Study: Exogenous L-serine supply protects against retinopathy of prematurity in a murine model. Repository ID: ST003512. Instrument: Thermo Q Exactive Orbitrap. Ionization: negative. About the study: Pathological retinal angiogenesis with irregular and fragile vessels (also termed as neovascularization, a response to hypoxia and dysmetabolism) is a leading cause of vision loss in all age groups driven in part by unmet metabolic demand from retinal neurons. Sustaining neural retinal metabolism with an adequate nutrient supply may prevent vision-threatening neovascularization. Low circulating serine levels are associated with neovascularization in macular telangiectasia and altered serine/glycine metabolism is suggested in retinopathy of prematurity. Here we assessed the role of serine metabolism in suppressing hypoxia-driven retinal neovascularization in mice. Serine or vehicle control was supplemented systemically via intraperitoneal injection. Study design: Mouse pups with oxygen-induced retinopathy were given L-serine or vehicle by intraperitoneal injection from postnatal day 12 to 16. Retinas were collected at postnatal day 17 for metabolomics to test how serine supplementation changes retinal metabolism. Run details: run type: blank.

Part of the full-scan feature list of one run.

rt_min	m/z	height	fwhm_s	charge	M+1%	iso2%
17.03	131.0348	3.0e4	7	-	-	-
17.03	90.0084	1.9e4	5	-	-	-
17.03	150.0658	1.4e4	7	-	-	-
17.03	146.0444	1.3e4	23	-	-	-
17.03	210.9302	1.1e4	30	-	-	-
17.03	154.0607	8.7e3	10	-	-	-
17.03	202.0720	8.1e3	10	-	-	-
17.03	144.0553	7.5e3	4	-	-	-
17.03	149.0453	7.1e3	10	-	-	-
17.03	177.0767	7.1e3	25	-	-	-
17.03	175.0603	7.0e3	11	-	-	-
17.03	172.0614	6.3e3	38	-	-	-
17.03	563.1096	5.9e3	25	-	-	-
17.09	339.8546	7.7e3	14	-	-	-
17.12	94.9623	2.9e4	7	-	-	-
17.12	317.8726	2.7e4	14	-	-	-
17.12	208.9332	2.3e4	59	-	-	-
17.12	172.9150	1.7e4	7	-	-	-
17.12	118.9918	8.9e3	14	-	-	-
17.12	196.9348	5.7e3	26	-	-	-
17.14	361.8368	5.8e3	12	-	-	-
17.16	172.9973	1.5e4	21	-	-	-
17.16	474.8408	7.6e3	34	-	-	-
17.16	196.9028	6.6e3	26	-	-	-
17.19	172.9160	1.6e4	7	-	-	-
17.19	183.9985	1.5e4	80	-	-	-
17.19	276.9305	8.5e3	11	-	-	-
17.19	118.9925	7.4e3	10	-	-	-
17.23	134.0457	9.6e3	58	-	-	-
17.23	171.0662	5.9e3	8	-	-	-
17.26	189.0762	6.2e3	19	-	-	-
17.30	94.9960	3.2e4	19	-	-	-
17.30	172.9977	1.7e4	21	-	-	-
17.30	154.9807	9.8e3	19	-	-	-
17.30	119.0390	9.6e3	43	-	-	-
17.30	76.9810	8.5e3	70	-	-	-
17.30	277.9992	6.5e3	98	-	-	-
17.32	286.9108	8.8e3	43	-	-	-
17.35	94.9621	2.8e4	11	-	-	-
17.35	120.0189	2.2e4	10	-	-	-
17.44	173.9606	5.8e3	29	-	-	-
17.48	166.0529	2.9e4	203	-	-	-
17.48	334.8717	6.7e3	36	-	-	-
17.48	84.7071	6.5e3	33	-	-	-
17.51	235.9522	1.9e4	250	-	-	-
17.51	140.0087	6.9e3	39	-	-	-
17.53	172.9153	2.2e4	25	-	-	-
17.55	178.9823	3.0e4	43	-	-	-
17.55	120.0189	2.8e4	65	-	-	-
17.58	149.0453	6.6e3	11	-	-	-
17.58	95.9843	5.6e3	37	-	-	-
17.60	94.9625	3.2e4	23	-	-	-
17.60	130.0396	1.2e4	40	-	-	-
17.60	118.9921	9.5e3	26	-	-	-
17.60	171.0662	9.1e3	46	-	-	-
17.60	76.9564	8.5e3	36	-	-	-
17.60	274.9051	7.8e3	139	-	-	-
17.60	158.9426	5.9e3	58	-	-	-
17.62	131.0349	2.7e4	40	-	-	-
17.62	90.0085	1.5e4	14	-	-	-
17.62	105.0444	1.3e4	57	-	-	-
17.62	108.0189	1.2e4	39	-	-	-
17.62	175.0610	9.5e3	5	-	-	-
17.62	107.0237	8.7e3	43	-	-	-
17.62	87.0074	7.6e3	21	-	-	-
17.62	177.0767	6.6e3	47	-	-	-
17.62	125.0342	6.6e3	76	-	-	-
17.62	172.0614	6.5e3	36	-	-	-
17.69	176.9278	1.9e4	81	-	-	-
17.69	92.0241	1.2e4	47	-	-	-
17.69	126.0294	8.6e3	87	-	-	-
17.69	149.0453	7.0e3	22	-	-	-
17.76	214.9381	6.1e3	132	-	-	-
17.78	147.0283	1.1e4	16	-	-	-
17.81	192.9182	6.3e3	178	-	-	-
17.83	78.3850	6.9e3	18	-	-	-
17.87	160.0501	5.9e3	42	-	-	-
17.90	94.9961	3.3e4	12	-	-	-
17.92	256.8944	1.0e4	161	-	-	-
17.94	159.0662	8.8e3	43	-	-	-
17.94	224.9145	6.4e3	79	-	-	-
17.97	163.0611	2.0e4	40	-	-	-
17.97	122.0345	2.0e4	42	-	-	-
17.97	148.0502	1.6e4	40	-	-	-
17.97	134.0345	1.2e4	47	-	-	-
17.97	147.0282	1.0e4	6	-	-	-
17.97	175.0609	8.3e3	33	-	-	-
17.97	149.0455	7.8e3	4	-	-	-
17.97	187.0609	6.2e3	33	-	-	-
17.97	68.0129	5.8e3	52	-	-	-
17.99	78.3844	6.4e3	72	-	-	-
18.01	94.9957	3.3e4	28	-	-	-
18.01	124.0059	1.6e4	244	-	-	-
18.06	196.9348	6.7e3	63	-	-	-
18.08	120.0202	1.2e4	10	-	-	-
18.08	189.0767	6.0e3	57	-	-	-
18.11	164.0102	1.8e4	10	-	-	-
18.11	142.0152	1.5e4	10	-	-	-
18.11	196.0514	9.9e3	10	-	-	-
18.13	157.0505	1.1e4	43	-	-	-
